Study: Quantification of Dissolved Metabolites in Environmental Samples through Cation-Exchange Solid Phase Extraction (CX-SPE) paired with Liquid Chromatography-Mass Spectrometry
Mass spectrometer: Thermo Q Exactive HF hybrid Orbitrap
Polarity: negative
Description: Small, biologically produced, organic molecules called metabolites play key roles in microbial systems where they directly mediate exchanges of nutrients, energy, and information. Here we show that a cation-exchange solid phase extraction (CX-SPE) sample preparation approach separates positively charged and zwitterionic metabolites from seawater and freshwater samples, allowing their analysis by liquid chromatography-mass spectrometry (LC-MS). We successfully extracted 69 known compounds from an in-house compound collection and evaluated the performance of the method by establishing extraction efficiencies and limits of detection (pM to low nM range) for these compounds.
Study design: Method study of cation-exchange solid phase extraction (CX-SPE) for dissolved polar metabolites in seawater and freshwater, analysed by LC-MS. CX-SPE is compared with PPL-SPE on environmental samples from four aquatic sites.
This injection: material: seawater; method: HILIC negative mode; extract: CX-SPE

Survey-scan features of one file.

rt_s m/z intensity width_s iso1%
188 121.051 8.5e5 6 6
188 145.051 8.5e5 6 8
188 130.040 7.2e5 4 6
188 133.051 6.6e5 6 -
188 131.036 6.0e5 6 -
188 81.045 5.8e5 14 -
188 163.062 5.6e5 7 -
188 68.013 5.5e5 7 -
188 148.051 5.3e5 6 -
188 136.051 5.3e5 7 -
188 159.067 5.1e5 8 -
188 123.056 4.9e5 7 7
188 122.035 4.6e5 6 -
188 82.029 4.6e5 7 -
188 147.067 4.5e5 6 -
188 150.067 4.5e5 7 -
188 186.078 4.4e5 4 8
188 110.035 4.3e5 7 -
188 114.935 4.1e5 6 -
188 66.009 4.1e5 4 -
188 124.051 4.0e5 7 -
188 177.078 3.7e5 4 -
189 115.076 3.5e5 11 -
192 114.935 4.2e5 8 -
195 61.001 3.7e5 14 -
200 137.035 6.0e5 38 8
200 228.034 5.4e5 21 12
201 96.976 6.7e5 26 -
205 200.002 2.9e6 14 7
207 136.991 1.4e6 10 -
207 114.935 3.9e5 6 -
213 61.987 2.2e6 25 -
218 61.987 2.2e6 4 -
218 132.056 1.3e6 6 8
218 120.056 9.3e5 6 7
218 130.040 7.1e5 6 -
218 121.051 7.0e5 10 6
218 131.036 5.5e5 6 -
218 157.051 4.5e5 5 -
218 61.001 4.3e5 11 -
218 114.935 3.6e5 9 -
220 215.002 3.9e5 12 9
222 225.982 3.7e5 7 -
223 173.986 4.3e5 4 -
226 227.997 8.4e6 6 8
226 61.987 2.0e6 8 -
226 130.040 7.1e5 5 7
227 109.040 1.5e6 10 -
232 115.039 4.6e5 46 -
239 66.009 3.5e5 7 -
240 92.024 8.6e5 8 -
240 110.035 4.1e5 9 -
245 115.026 3.9e6 15 4
245 114.019 2.2e6 14 -
247 61.001 4.0e5 10 -
250 61.987 2.3e6 8 -
253 106.040 1.3e7 8 5
253 107.035 1.9e6 12 -
253 109.040 1.6e6 21 -
253 132.056 1.2e6 8 -
253 145.051 8.4e5 8 -
253 121.051 8.0e5 7 -
253 130.040 6.2e5 7 -
253 133.051 5.4e5 8 -
253 163.062 5.4e5 8 -
253 131.036 5.0e5 7 -
253 147.067 4.5e5 7 8
253 157.051 4.2e5 7 -
253 159.067 4.1e5 7 -
253 134.035 4.0e5 18 -
253 186.078 3.7e5 8 9
253 200.002 3.6e5 14 9
253 66.009 3.5e5 6 -
256 114.935 3.4e5 7 -
263 66.009 3.6e5 6 -
265 61.987 2.2e6 15 -
265 172.958 1.0e6 112 -
265 96.976 7.6e5 88 -
269 106.040 9.9e6 4 5
269 107.035 1.6e6 4 -
269 109.040 1.2e6 8 5
269 91.029 1.1e6 5 -
269 82.040 9.4e5 8 4
269 65.013 9.1e5 4 -
269 92.024 6.9e5 5 -
269 145.051 5.5e5 4 -
269 133.051 4.5e5 4 -
269 163.062 4.2e5 5 -
269 136.051 4.1e5 5 -
269 68.013 4.0e5 5 -
269 148.051 3.9e5 4 -
269 110.035 3.8e5 5 -
269 147.067 3.4e5 5 9
271 61.987 2.2e6 6 -
271 154.947 4.7e5 110 -
274 132.056 1.2e6 5 7
274 120.056 8.2e5 5 6
274 121.051 6.8e5 5 -
274 130.040 6.7e5 5 -
274 105.045 5.6e5 5 -
